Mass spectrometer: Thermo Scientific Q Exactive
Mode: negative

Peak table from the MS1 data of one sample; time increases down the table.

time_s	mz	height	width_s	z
521	130.066	5.5e4	17	-
521	84.009	4.5e4	13	-
521	341.032	4.3e4	17	-
521	120.057	3.8e4	20	-
521	137.028	3.3e4	26	-
523	222.030	2.5e5	18	-
523	390.144	2.3e5	11	1
523	134.866	1.7e5	42	-
523	368.162	1.5e5	10	-
523	143.071	1.2e5	10	-
523	136.863	1.2e5	41	-
523	429.155	9.2e4	10	-
523	238.040	7.5e4	21	-
523	577.205	5.9e4	8	-
523	239.060	5.7e4	17	-
523	407.173	4.9e4	6	-
523	160.936	4.7e4	17	-
523	98.949	4.2e4	57	-
523	379.045	4.2e4	16	-
523	130.040	4.1e4	100	-
524	260.060	3.3e5	14	1
524	249.049	3.2e5	21	1
524	119.050	2.9e5	14	-
524	329.151	2.9e5	11	1
524	116.035	2.8e5	17	-
524	118.066	2.6e5	16	-
524	248.054	2.4e5	17	-
524	141.070	1.6e5	13	-
524	203.174	1.4e5	14	-
524	146.061	1.1e5	17	-
524	127.897	1.0e5	21	-
524	302.107	8.0e4	14	-
524	186.104	7.3e4	118	-
524	352.039	7.3e4	23	-
524	130.034	6.3e4	70	-
524	147.947	6.2e4	17	-
524	385.071	5.8e4	7	-
524	385.108	5.8e4	10	-
524	286.089	5.6e4	17	-
524	157.077	4.9e4	16	-
524	200.048	4.8e4	13	-
524	448.102	4.2e4	8	-
524	89.051	4.2e4	13	-
524	472.147	4.1e4	16	-
524	452.118	3.9e4	10	-
524	163.063	3.5e4	11	-
524	254.221	3.5e4	28	-
525	105.989	3.9e5	118	-
525	171.139	3.7e5	276	-
525	445.092	3.3e5	13	1
525	125.900	2.8e5	23	-
525	134.865	2.7e5	21	-
525	322.061	1.9e5	18	1
525	125.899	1.9e5	24	-
525	135.971	1.6e5	50	-
525	328.078	1.2e5	20	-
525	130.051	1.2e5	24	-
525	151.040	1.2e5	272	-
525	306.084	1.1e5	21	-
525	391.126	1.1e5	13	-
525	262.049	1.1e5	17	-
525	457.097	9.2e4	14	-
525	127.040	8.5e4	275	-
525	145.051	8.4e4	34	-
525	114.936	7.7e4	8	-
525	278.001	6.0e4	15	-
525	338.037	5.9e4	14	-
525	158.939	5.9e4	18	-
525	265.148	5.5e4	20	-
525	484.102	4.6e4	10	-
525	282.008	4.6e4	13	-
525	550.149	4.4e4	10	-
525	538.193	4.2e4	11	-
525	177.092	4.0e4	23	-
525	232.059	4.0e4	13	-
525	367.107	3.5e4	8	-
525	250.982	3.5e4	17	-
525	435.115	3.4e4	10	-
525	115.004	3.3e4	28	-
525	213.150	3.3e4	125	-
525	137.987	3.3e4	11	-
527	310.029	1.3e5	24	-
527	164.047	1.2e5	6	-
527	130.061	1.2e5	123	-
527	280.013	1.2e5	13	-
527	280.050	8.5e4	21	-
527	253.033	7.6e4	21	-
527	164.050	7.0e4	14	-
527	433.136	6.2e4	14	-
527	164.041	5.8e4	14	-
527	344.027	5.4e4	16	-
527	262.023	4.1e4	17	-
527	467.111	3.5e4	8	-
527	78.919	3.3e4	36	-
528	189.070	4.8e4	10	-
528	167.107	3.4e4	28	-
530	286.067	2.3e5	18	-
530	146.046	1.5e5	11	-
530	165.143	1.3e5	16	-
530	155.108	6.0e4	225	-
